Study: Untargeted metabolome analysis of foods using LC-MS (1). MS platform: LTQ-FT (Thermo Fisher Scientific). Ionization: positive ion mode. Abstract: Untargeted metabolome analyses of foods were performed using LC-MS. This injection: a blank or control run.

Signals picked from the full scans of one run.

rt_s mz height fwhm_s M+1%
4755 360.274 3.1e3 49 -
4757 1380.929 3.6e3 24 -
4759 552.400 4.6e3 34 -
4759 460.333 2.7e3 71 -
4761 390.303 3.1e3 44 -
4763 344.269 3.7e3 18 -
4763 342.254 2.9e3 69 -
4765 378.285 4.3e3 153 -
4765 378.248 2.8e3 20 -
4766 552.387 4.4e3 16 -
4766 424.916 3.9e3 16 -
4766 381.243 2.8e3 21 28
4768 460.325 2.8e3 35 -
4768 413.233 2.6e3 35 -
4768 422.256 2.5e3 13 -
4770 552.407 3.8e3 7 -
4774 249.206 2.7e3 23 -
4774 332.279 2.7e3 23 -
4776 424.909 3.7e3 11 -
4776 394.558 3.5e3 9 -
4776 355.230 3.0e3 35 -
4776 502.169 2.7e3 38 -
4776 378.248 2.7e3 62 -
4776 378.212 2.6e3 26 -
4777 297.242 4.7e3 15 24
4777 413.233 2.6e3 9 -
4779 422.293 3.1e3 36 -
4781 381.243 2.8e3 11 -
4783 440.267 4.4e3 15 -
4783 283.263 3.1e3 48 -
4785 458.278 3.1e3 17 -
4787 394.562 3.8e3 21 -
4787 249.206 2.9e3 46 -
4789 271.209 3.1e3 21 -
4789 357.245 3.0e3 80 -
4789 365.272 2.6e3 61 -
4791 355.230 2.8e3 15 -
4793 422.293 3.6e3 32 -
4793 413.233 3.4e3 46 -
4795 311.221 5.4e3 11 -
4795 424.920 2.9e3 13 -
4796 297.242 4.3e3 13 -
4796 360.274 3.5e3 23 -
4798 1104.766 2.7e3 17 -
4800 1380.946 3.9e3 19 -
4800 424.925 3.2e3 21 -
4802 271.208 3.1e3 11 -
4804 613.787 5.9e3 11 -
4804 552.409 4.0e3 15 -
4804 381.243 3.6e3 40 -
4804 283.263 2.7e3 13 -
4806 458.278 3.0e3 23 -
4808 613.768 5.8e3 25 -
4808 297.242 5.0e3 7 -
4808 552.394 3.9e3 25 -
4808 920.636 2.8e3 15 -
4810 373.240 5.4e3 27 -
4810 392.287 2.8e3 61 -
4811 311.221 5.4e3 21 -
4811 390.303 3.7e3 25 -
4811 271.209 3.7e3 13 -
4811 332.279 2.7e3 11 -
4813 613.756 6.1e3 13 -
4813 440.267 4.8e3 40 -
4813 789.107 4.7e3 11 -
4815 297.242 5.7e3 10 -
4815 613.779 5.4e3 12 -
4815 552.403 3.8e3 14 -
4819 458.277 3.4e3 8 -
4819 283.263 3.1e3 17 -
4819 424.931 2.9e3 32 -
4819 399.253 2.7e3 40 -
4821 394.298 5.9e3 135 -
4821 342.254 3.4e3 27 -
4821 394.578 3.1e3 50 -
4823 311.221 5.1e3 8 -
4823 422.293 2.9e3 52 -
4825 552.418 4.8e3 13 -
4825 424.940 4.2e3 19 -
4825 394.589 4.1e3 12 -
4825 502.202 2.5e3 10 -
4827 613.802 6.0e3 10 -
4827 789.169 4.4e3 8 -
4827 424.945 3.3e3 11 -
4827 460.353 3.2e3 23 -
4835 311.221 5.2e3 12 -
4835 440.267 4.9e3 12 24
4835 789.140 4.6e3 48 -
4837 690.485 3.4e3 19 -
4837 424.928 2.9e3 16 -
4837 332.279 2.7e3 21 -
4837 399.253 2.7e3 19 -
4839 390.303 4.2e3 27 -
4840 789.146 5.0e3 42 -
4840 297.242 4.9e3 14 -
4840 552.410 4.7e3 17 -
4840 394.582 3.8e3 25 -
4840 424.934 3.8e3 27 -
4840 342.254 3.1e3 14 -
4840 460.344 2.9e3 29 -
